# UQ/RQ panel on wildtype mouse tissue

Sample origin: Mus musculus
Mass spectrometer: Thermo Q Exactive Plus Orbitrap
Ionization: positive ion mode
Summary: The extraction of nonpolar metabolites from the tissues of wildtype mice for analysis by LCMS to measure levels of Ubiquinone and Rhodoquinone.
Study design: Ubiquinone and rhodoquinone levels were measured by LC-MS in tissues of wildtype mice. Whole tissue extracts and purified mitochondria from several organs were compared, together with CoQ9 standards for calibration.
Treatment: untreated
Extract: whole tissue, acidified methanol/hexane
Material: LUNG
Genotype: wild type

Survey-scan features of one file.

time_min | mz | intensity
4.10 | 801.496 | 4.2e4
4.10 | 872.749 | 3.2e4
4.10 | 810.110 | 2.5e4
4.11 | 716.548 | 6.6e4
4.11 | 683.368 | 6.4e4
4.11 | 644.495 | 5.8e4
4.11 | 845.502 | 4.1e4
4.11 | 949.557 | 3.6e4
4.11 | 602.521 | 3.4e4
4.11 | 863.496 | 2.8e4
4.11 | 855.741 | 2.6e4
4.13 | 617.509 | 2.8e4
4.13 | 691.454 | 2.6e4
4.14 | 649.418 | 4.8e4
4.14 | 871.743 | 4.5e4
4.14 | 765.532 | 3.8e4
4.14 | 647.450 | 3.6e4
4.14 | 838.650 | 3.5e4
4.14 | 623.381 | 3.2e4
4.14 | 717.563 | 3.0e4
4.15 | 604.452 | 2.4e4
4.15 | 878.488 | 2.3e4
4.16 | 686.531 | 5.4e4
4.16 | 832.638 | 3.4e4
4.16 | 665.011 | 3.0e4
4.16 | 781.085 | 2.8e4
4.17 | 700.545 | 4.6e4
4.17 | 939.756 | 3.8e4
4.17 | 798.521 | 3.8e4
4.17 | 776.451 | 3.6e4
4.17 | 615.622 | 3.3e4
4.17 | 619.964 | 3.0e4
4.17 | 801.604 | 2.8e4
4.17 | 635.988 | 2.8e4
4.17 | 904.709 | 2.7e4
4.17 | 618.621 | 2.6e4
4.17 | 983.671 | 2.5e4
4.17 | 618.416 | 2.5e4
4.17 | 903.594 | 2.5e4
4.17 | 953.710 | 2.4e4
4.17 | 610.500 | 2.4e4
4.17 | 863.485 | 2.3e4
4.18 | 642.515 | 6.0e4
4.18 | 837.582 | 3.6e4
4.18 | 689.522 | 3.6e4
4.18 | 935.569 | 3.5e4
4.18 | 857.506 | 3.4e4
4.18 | 694.028 | 3.3e4
4.18 | 723.043 | 3.3e4
4.18 | 626.500 | 2.7e4
4.18 | 640.539 | 2.5e4
4.18 | 608.486 | 2.4e4
4.18 | 606.966 | 2.3e4
4.19 | 716.557 | 4.8e4
4.19 | 612.507 | 4.3e4
4.19 | 935.716 | 3.6e4
4.19 | 762.616 | 3.1e4
4.19 | 926.655 | 3.0e4
4.20 | 707.479 | 4.8e4
4.20 | 938.747 | 4.7e4
4.20 | 758.464 | 4.6e4
4.20 | 864.630 | 4.1e4
4.20 | 898.776 | 4.0e4
4.20 | 752.065 | 3.5e4
4.20 | 666.444 | 3.4e4
4.20 | 687.525 | 3.1e4
4.20 | 701.540 | 3.1e4
4.20 | 823.629 | 2.9e4
4.20 | 955.719 | 2.5e4
4.20 | 816.641 | 2.4e4
4.21 | 794.089 | 3.9e4
4.21 | 797.623 | 2.6e4
4.21 | 692.535 | 2.4e4
4.22 | 856.512 | 5.8e4
4.22 | 839.125 | 2.4e4
4.23 | 771.411 | 5.8e4
4.23 | 826.664 | 5.0e4
4.23 | 674.505 | 3.8e4
4.23 | 648.984 | 3.8e4
4.23 | 807.532 | 3.5e4
4.23 | 960.707 | 2.5e4
4.24 | 607.392 | 6.8e4
4.24 | 707.026 | 5.0e4
4.24 | 673.507 | 4.7e4
4.24 | 678.005 | 4.4e4
4.24 | 772.615 | 3.8e4
4.24 | 618.410 | 3.5e4
4.24 | 684.569 | 3.0e4
4.24 | 663.013 | 2.7e4
4.24 | 662.438 | 2.6e4
4.24 | 762.600 | 2.6e4
4.25 | 801.489 | 6.8e4
4.25 | 864.621 | 6.5e4
4.25 | 794.591 | 6.4e4
4.25 | 644.374 | 6.2e4
4.25 | 736.045 | 5.0e4
4.25 | 842.673 | 4.1e4
4.25 | 616.467 | 3.6e4
4.25 | 852.610 | 3.5e4
4.25 | 752.074 | 2.6e4
